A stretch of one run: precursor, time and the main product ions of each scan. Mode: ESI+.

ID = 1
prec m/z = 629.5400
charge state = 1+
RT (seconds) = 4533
m/z	Abundance
267.2489	65
271.2655	84
289.2231	58
341.2868	999
342.2551	333
343.2599	216
345.2657	258

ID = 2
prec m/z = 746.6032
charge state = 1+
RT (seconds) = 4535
m/z	Abundance
183.9978	999
605.5747	899
703.4992	113

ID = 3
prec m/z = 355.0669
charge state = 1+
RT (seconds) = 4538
m/z	Abundance
199.0175	47
255.0349	91
266.9903	999
268.0443	58
285.0012	77
299.1874	116
319.3364	71
327.2270	105
337.2374	195
339.2029	109

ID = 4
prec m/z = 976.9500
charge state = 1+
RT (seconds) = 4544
m/z	Abundance
577.7280	904
579.6475	999
593.6361	540
605.6082	951
673.7338	517
675.8870	579
677.6113	734
703.8676	979
890.0300	920
959.9767	679

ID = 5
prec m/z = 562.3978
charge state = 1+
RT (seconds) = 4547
m/z	Abundance
326.2226	339
423.2661	350
454.2769	401
478.5004	252
516.6192	372
520.5693	456
527.5479	385
532.3301	452
543.7059	272
544.4657	999

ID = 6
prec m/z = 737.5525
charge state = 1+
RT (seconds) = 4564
m/z	Abundance
184.1697	348
263.2476	999
263.9319	240
475.4017	480
591.6364	337
592.7440	334
601.6674	243
613.5596	246
663.4901	854
719.6893	705

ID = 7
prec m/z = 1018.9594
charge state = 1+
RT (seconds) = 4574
m/z	Abundance
605.6104	999
633.6094	270
635.6517	49
663.6678	65
689.7604	204
691.7580	125
717.7394	895
719.7252	594
745.8430	114
1002.0951	90

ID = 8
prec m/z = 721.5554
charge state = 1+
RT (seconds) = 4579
m/z	Abundance
184.0322	999
185.1216	181
580.7208	72
595.4178	661
596.4069	132
597.7783	146
606.4699	517
661.4371	397
703.6738	138
704.5208	369

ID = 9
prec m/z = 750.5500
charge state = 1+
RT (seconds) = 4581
m/z	Abundance
359.3390	85
361.3376	137
364.2604	999
386.2039	75
387.3481	444
390.3609	744
392.2955	419
609.5864	192
707.6076	60
732.6315	243

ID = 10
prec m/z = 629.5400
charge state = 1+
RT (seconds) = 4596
m/z	Abundance
267.1881	49
271.1778	101
289.3379	75
341.2862	999
342.2849	319
343.3571	214
345.2687	272

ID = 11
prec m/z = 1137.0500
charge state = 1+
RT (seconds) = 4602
m/z	Abundance
833.8749	65
834.9318	245
835.9075	239
861.9339	112
862.8288	499
863.8365	999

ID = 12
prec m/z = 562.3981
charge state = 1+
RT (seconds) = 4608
m/z	Abundance
222.2166	161
280.2465	129
391.2070	132
416.3721	241
450.3682	145
475.2466	210
502.2297	396
515.3659	239
544.4789	999
545.5035	378

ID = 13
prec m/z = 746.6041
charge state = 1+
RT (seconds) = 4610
m/z	Abundance
183.9829	834
605.5681	999
703.5041	142

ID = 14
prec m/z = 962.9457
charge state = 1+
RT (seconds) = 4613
m/z	Abundance
549.5859	134
577.6624	651
579.5968	317
605.6686	150
635.7732	156
661.7280	522
662.6532	137
663.7574	999
689.7718	762
945.9671	218

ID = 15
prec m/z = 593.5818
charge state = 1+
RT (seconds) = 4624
m/z	Abundance
211.1992	191
281.2633	156
297.3088	231
309.2922	315
319.2849	150
337.2484	188
575.5027	255
576.6364	283
584.9130	999
585.5260	589

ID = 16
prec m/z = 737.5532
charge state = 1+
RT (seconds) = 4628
m/z	Abundance
263.2534	999
475.3057	440
519.3410	284
591.6018	350
608.5418	242
613.5944	346
663.4366	880
719.7623	728
720.3943	352
721.7541	216

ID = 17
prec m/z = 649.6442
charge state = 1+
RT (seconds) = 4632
m/z	Abundance
169.1569	300
183.1342	284
239.1764	331
253.1863	304
297.2459	395
337.4068	518
375.3680	679
393.3957	999
631.6943	418
632.6677	324

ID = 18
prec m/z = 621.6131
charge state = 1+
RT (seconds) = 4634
m/z	Abundance
197.1872	662
211.2297	675
225.1931	451
235.9356	450
297.2840	372
325.3373	587
365.2702	493
566.3579	360
603.5309	999
604.6758	666

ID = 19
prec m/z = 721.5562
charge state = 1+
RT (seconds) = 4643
m/z	Abundance
183.9878	999
185.0808	257
580.7735	93
595.3494	544
597.6233	435
606.6204	591
661.5907	412
686.5142	72
703.5255	138
704.5513	403

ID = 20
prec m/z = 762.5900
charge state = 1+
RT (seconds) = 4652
m/z	Abundance
184.0184	999
185.0118	239
186.1153	72
378.4081	46
577.6480	200

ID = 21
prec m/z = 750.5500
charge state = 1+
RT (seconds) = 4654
m/z	Abundance
361.2946	202
364.2132	999
365.1460	72
387.3628	428
390.2537	606
392.3008	198
609.5774	187
626.7036	103
707.4861	65
732.6697	259

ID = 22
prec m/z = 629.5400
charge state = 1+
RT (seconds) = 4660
m/z	Abundance
267.3181	60
271.2989	100
289.2980	49
341.2960	999
342.3797	380
343.3338	231
345.2982	219
611.4775	46
612.6262	50

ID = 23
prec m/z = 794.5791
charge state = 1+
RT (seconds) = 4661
m/z	Abundance
183.9661	619
495.5048	202
521.5149	392
523.4377	666
535.4565	113
549.5112	340
551.5052	124
653.5264	999
735.4722	378
777.6365	179

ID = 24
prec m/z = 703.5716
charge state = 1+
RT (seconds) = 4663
m/z	Abundance
183.9945	999
340.2308	41
364.2591	138
365.3307	149
391.3748	44
401.4311	44
419.3933	55
685.6152	204

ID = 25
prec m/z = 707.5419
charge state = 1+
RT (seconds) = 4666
m/z	Abundance
183.9797	999
184.9818	180
186.0786	97
561.6389	43
580.5032	82
581.4831	111
583.5691	51
609.6056	59
651.4073	64
690.5412	71

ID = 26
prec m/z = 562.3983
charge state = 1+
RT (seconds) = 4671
m/z	Abundance
279.2769	255
280.3448	178
327.9550	215
413.2359	146
452.5244	141
503.0770	176
526.7407	163
544.5322	999
545.3698	424
546.3774	176

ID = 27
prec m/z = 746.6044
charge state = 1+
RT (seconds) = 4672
m/z	Abundance
184.0047	999
605.5707	917
703.4776	123

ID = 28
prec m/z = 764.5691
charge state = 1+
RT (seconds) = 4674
m/z	Abundance
184.0270	284
378.2617	178
493.4427	181
521.4881	132
623.6297	999
625.1545	102
705.6493	247
721.5038	115
746.7863	242
747.6799	135

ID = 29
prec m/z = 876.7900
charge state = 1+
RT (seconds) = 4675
m/z	Abundance
575.6010	52
577.5410	999
603.5729	417
605.6231	83
859.7762	153

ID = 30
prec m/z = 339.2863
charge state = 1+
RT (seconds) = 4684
m/z	Abundance
121.1422	177
149.1595	121
163.1822	197
167.1741	114
247.2713	390
265.3073	999
297.3216	134
303.2939	217
321.2871	494
322.3577	596

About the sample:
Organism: Homo sapiens
Instrument: LTQ Orbitrap Velos
Study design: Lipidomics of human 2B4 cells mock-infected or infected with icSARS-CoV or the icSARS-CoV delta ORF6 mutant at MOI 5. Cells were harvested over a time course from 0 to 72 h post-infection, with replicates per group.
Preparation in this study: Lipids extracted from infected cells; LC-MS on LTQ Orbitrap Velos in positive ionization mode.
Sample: method: lipidomics, positive ionization, LTQ Orbitrap Velos; dose: MOI 5; treatment: icSARS-CoV delta ORF6 mutant infection; material: cells; time: 36 h post-infection; strain: 2B4
Study: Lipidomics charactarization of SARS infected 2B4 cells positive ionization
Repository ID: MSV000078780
